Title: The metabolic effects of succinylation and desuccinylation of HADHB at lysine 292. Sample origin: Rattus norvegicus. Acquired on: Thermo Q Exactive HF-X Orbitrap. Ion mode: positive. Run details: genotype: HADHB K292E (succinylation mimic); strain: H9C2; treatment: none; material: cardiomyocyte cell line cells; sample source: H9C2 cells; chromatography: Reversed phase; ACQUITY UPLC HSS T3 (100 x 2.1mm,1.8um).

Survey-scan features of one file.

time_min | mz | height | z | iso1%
0.89 | 924.397 | 2.9e6 | - | -
0.89 | 284.889 | 2.3e6 | - | -
0.89 | 798.413 | 2.2e6 | - | -
0.89 | 702.542 | 1.9e6 | - | -
0.89 | 279.871 | 1.5e6 | - | -
0.89 | 550.652 | 1.5e6 | - | -
0.89 | 392.753 | 1.4e6 | - | -
0.89 | 518.723 | 1.3e6 | - | -
0.90 | 550.605 | 9.1e6 | - | -
0.90 | 806.479 | 4.7e6 | - | -
0.90 | 518.675 | 4.1e6 | - | -
0.90 | 668.517 | 2.8e6 | - | -
0.90 | 778.452 | 2.6e6 | - | -
0.90 | 682.501 | 2.5e6 | - | -
0.90 | 752.504 | 2.3e6 | - | -
0.90 | 796.418 | 2.2e6 | - | -
0.90 | 626.535 | 1.8e6 | - | -
0.90 | 800.414 | 1.7e6 | - | -
0.90 | 492.693 | 1.6e6 | - | -
0.90 | 138.900 | 1.5e6 | - | -
0.92 | 350.986 | 3.6e6 | - | -
0.92 | 864.438 | 3.0e6 | - | -
0.92 | 544.620 | 3.0e6 | - | -
0.92 | 722.487 | 2.4e6 | - | -
0.92 | 620.543 | 2.2e6 | - | -
0.92 | 724.482 | 1.9e6 | - | -
0.92 | 568.577 | 1.6e6 | - | -
0.92 | 357.260 | 1.5e6 | - | -
0.92 | 684.496 | 1.3e6 | - | -
0.93 | 309.204 | 1.6e6 | - | -
0.94 | 191.105 | 2.2e6 | - | -
0.94 | 201.089 | 2.1e6 | - | -
0.94 | 339.902 | 1.5e6 | - | -
0.94 | 469.101 | 1.2e6 | - | -
0.96 | 466.921 | 9.0e6 | - | -
0.96 | 125.021 | 6.9e6 | - | -
0.96 | 140.068 | 6.1e6 | - | -
0.96 | 262.925 | 4.7e6 | - | -
0.96 | 328.955 | 4.6e6 | - | -
0.96 | 467.104 | 4.5e6 | - | -
